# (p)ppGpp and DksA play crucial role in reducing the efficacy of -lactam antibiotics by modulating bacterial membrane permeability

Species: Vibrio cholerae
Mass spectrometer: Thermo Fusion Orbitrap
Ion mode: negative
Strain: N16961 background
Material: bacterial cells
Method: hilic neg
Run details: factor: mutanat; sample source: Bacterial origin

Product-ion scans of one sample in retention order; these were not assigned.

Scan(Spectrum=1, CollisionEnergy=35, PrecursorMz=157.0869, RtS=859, masses=np.array([59.014]), heights=np.array([100]))

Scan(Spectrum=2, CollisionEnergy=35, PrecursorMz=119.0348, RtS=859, masses=np.array([59.014]), heights=np.array([100]))

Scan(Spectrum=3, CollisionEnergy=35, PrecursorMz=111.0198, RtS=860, masses=np.array([111.019, 81.174, 71.309, 66.897, 63.130, 51.428, 75.750, 61.252]), heights=np.array([100, 23, 23, 21, 21, 20, 20, 20]))

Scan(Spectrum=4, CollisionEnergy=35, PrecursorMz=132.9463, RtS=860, masses=np.array([59.014, 115.003, 117.059, 97.873]), heights=np.array([100, 33, 19, 18]))

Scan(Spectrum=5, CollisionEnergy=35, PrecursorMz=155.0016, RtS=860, masses=np.array([59.014]), heights=np.array([100]))

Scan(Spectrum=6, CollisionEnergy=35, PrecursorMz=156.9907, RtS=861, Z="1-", masses=np.array([59.014]), heights=np.array([100]))

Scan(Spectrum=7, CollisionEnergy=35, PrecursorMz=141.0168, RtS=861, masses=np.array([59.014]), heights=np.array([100]))

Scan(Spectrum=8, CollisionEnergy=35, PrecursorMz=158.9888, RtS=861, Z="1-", masses=np.array([59.014, 61.018, 60.017]), heights=np.array([100, 4, 3]))

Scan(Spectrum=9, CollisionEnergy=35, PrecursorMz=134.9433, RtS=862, masses=np.array([59.013, 99.925, 85.939, 60.023, 83.899, 58.044, 75.082]), heights=np.array([100, 54, 33, 32, 30, 30, 28]))

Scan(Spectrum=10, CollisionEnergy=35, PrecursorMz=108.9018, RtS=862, masses=np.array([76.953, 53.933, 92.879]), heights=np.array([100, 93, 90]))

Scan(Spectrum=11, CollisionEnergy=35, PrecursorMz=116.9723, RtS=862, masses=np.array([59.013, 75.008, 67.548, 50.087, 78.762, 111.189, 84.487, 80.005, 77.744, 61.273, 83.716, 74.225]), heights=np.array([100, 33, 31, 31, 28, 27, 27, 27, 27, 25, 25, 24]))

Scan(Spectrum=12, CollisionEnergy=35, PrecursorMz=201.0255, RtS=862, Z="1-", masses=np.array([59.014, 78.822, 101.607, 155.498, 115.884, 63.913, 154.769, 66.214, 99.311, 51.454, 73.275, 53.431, 59.254, 66.728]), heights=np.array([100, 20, 19, 19, 16, 16, 15, 15, 15, 15, 15, 14, 14, 14]))

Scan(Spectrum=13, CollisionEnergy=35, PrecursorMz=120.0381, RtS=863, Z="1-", masses=np.array([59.014, 60.017]), heights=np.array([100, 14]))

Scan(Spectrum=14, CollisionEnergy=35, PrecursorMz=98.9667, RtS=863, masses=np.array([60.993, 59.013, 66.066, 50.946, 52.959, 95.915]), heights=np.array([100, 31, 22, 20, 20, 18]))

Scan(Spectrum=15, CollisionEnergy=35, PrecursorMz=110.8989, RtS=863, masses=np.array([51.724, 108.669, 52.164, 54.149, 80.116, 50.803, 92.055, 51.112, 81.179]), heights=np.array([100, 92, 87, 85, 85, 83, 81, 76, 75]))

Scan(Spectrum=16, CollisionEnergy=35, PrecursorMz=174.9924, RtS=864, masses=np.array([59.013, 158.001, 58.007, 66.932]), heights=np.array([100, 17, 16, 15]))

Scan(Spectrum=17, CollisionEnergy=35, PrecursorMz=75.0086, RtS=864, masses=np.array([75.008, 67.849, 67.796, 51.331, 51.529, 54.219, 60.637]), heights=np.array([100, 47, 34, 34, 34, 31, 30]))

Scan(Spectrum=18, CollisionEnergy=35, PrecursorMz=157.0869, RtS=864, masses=np.array([59.014]), heights=np.array([100]))

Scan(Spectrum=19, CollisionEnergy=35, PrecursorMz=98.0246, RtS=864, masses=np.array([78.959, 56.985, 71.031, 50.634]), heights=np.array([100, 86, 84, 82]))

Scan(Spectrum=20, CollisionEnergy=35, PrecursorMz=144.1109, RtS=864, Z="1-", masses=np.array([61.988, 144.111, 60.017, 119.918, 125.850]), heights=np.array([100, 55, 50, 48, 38]))

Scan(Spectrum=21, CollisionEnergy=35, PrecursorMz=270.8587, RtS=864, masses=np.array([59.013, 173.555, 157.443, 53.168, 54.200, 212.619, 198.623, 77.981]), heights=np.array([100, 89, 46, 45, 45, 44, 43, 41]))

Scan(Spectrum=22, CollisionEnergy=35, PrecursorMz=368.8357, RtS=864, masses=np.array([149.989, 72.880, 236.928, 115.090, 115.079, 272.909, 142.834, 210.835, 268.054, 230.837]), heights=np.array([100, 95, 91, 88, 82, 80, 79, 79, 76, 71]))

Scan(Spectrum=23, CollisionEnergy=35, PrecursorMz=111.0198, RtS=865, masses=np.array([111.019, 62.889, 105.543, 80.400, 53.009, 58.529, 67.641, 100.261, 62.386, 61.148, 58.212]), heights=np.array([100, 33, 32, 32, 31, 30, 29, 29, 28, 28, 27]))

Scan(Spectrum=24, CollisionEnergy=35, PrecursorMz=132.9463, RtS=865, masses=np.array([59.014, 56.899, 125.141, 69.013, 94.881]), heights=np.array([100, 17, 16, 16, 15]))

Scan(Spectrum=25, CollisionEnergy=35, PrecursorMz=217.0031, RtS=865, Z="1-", masses=np.array([59.014, 174.992, 217.002, 130.835, 89.918]), heights=np.array([100, 29, 9, 5, 4]))

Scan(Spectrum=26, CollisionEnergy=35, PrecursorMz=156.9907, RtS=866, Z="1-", masses=np.array([59.014]), heights=np.array([100]))

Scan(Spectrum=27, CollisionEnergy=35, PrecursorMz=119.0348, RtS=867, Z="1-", masses=np.array([59.014]), heights=np.array([100]))

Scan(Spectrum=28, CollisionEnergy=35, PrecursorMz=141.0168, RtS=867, masses=np.array([59.014]), heights=np.array([100]))

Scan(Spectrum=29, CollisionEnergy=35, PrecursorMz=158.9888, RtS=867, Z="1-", masses=np.array([59.014, 61.018]), heights=np.array([100, 4]))

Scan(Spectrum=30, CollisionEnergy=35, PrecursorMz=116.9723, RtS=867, masses=np.array([59.013, 100.105, 100.955, 66.028]), heights=np.array([100, 57, 54, 48]))

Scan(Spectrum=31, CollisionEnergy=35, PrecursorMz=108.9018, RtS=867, masses=np.array([57.055, 61.440, 73.418, 72.842, 72.494]), heights=np.array([100, 100, 96, 89, 81]))

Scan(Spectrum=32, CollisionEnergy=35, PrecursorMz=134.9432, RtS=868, masses=np.array([59.013, 61.494, 92.647, 94.402, 57.375, 109.320, 85.825, 75.179, 63.337]), heights=np.array([100, 53, 49, 47, 46, 46, 43, 39, 38]))

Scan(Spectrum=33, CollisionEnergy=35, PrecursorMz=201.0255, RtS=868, masses=np.array([59.013, 76.852, 76.230, 60.836, 164.954, 81.777]), heights=np.array([100, 15, 15, 13, 13, 13]))

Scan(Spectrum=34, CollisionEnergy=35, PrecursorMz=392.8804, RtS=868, masses=np.array([59.014, 156.990, 150.016, 118.899, 185.020, 59.015, 141.818, 149.967]), heights=np.array([100, 40, 23, 20, 20, 20, 19, 19]))

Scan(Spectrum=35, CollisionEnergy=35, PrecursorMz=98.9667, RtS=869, masses=np.array([60.993, 86.248, 96.475, 86.859, 58.015, 88.328]), heights=np.array([100, 27, 25, 23, 21, 21]))

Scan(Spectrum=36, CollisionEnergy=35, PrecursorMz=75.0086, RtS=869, masses=np.array([75.008, 60.545, 56.739, 55.603, 62.539]), heights=np.array([100, 96, 90, 89, 88]))

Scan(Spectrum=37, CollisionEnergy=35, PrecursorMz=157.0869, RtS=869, masses=np.array([59.014]), heights=np.array([100]))

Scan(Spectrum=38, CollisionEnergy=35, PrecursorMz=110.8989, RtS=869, masses=np.array([67.650, 55.730]), heights=np.array([100, 99]))

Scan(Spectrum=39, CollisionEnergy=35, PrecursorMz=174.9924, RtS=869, masses=np.array([59.014, 60.694, 55.631, 56.287, 55.649, 60.602, 69.167, 66.555, 74.350, 107.071, 125.330, 50.545, 113.166, 62.505, 65.127, 104.699]), heights=np.array([100, 23, 23, 23, 22, 22, 21, 21, 20, 20, 19, 19, 19, 19, 18, 17]))

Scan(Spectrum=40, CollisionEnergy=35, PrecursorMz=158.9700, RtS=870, masses=np.array([59.014, 61.018, 60.017, 76.913]), heights=np.array([100, 6, 5, 2]))
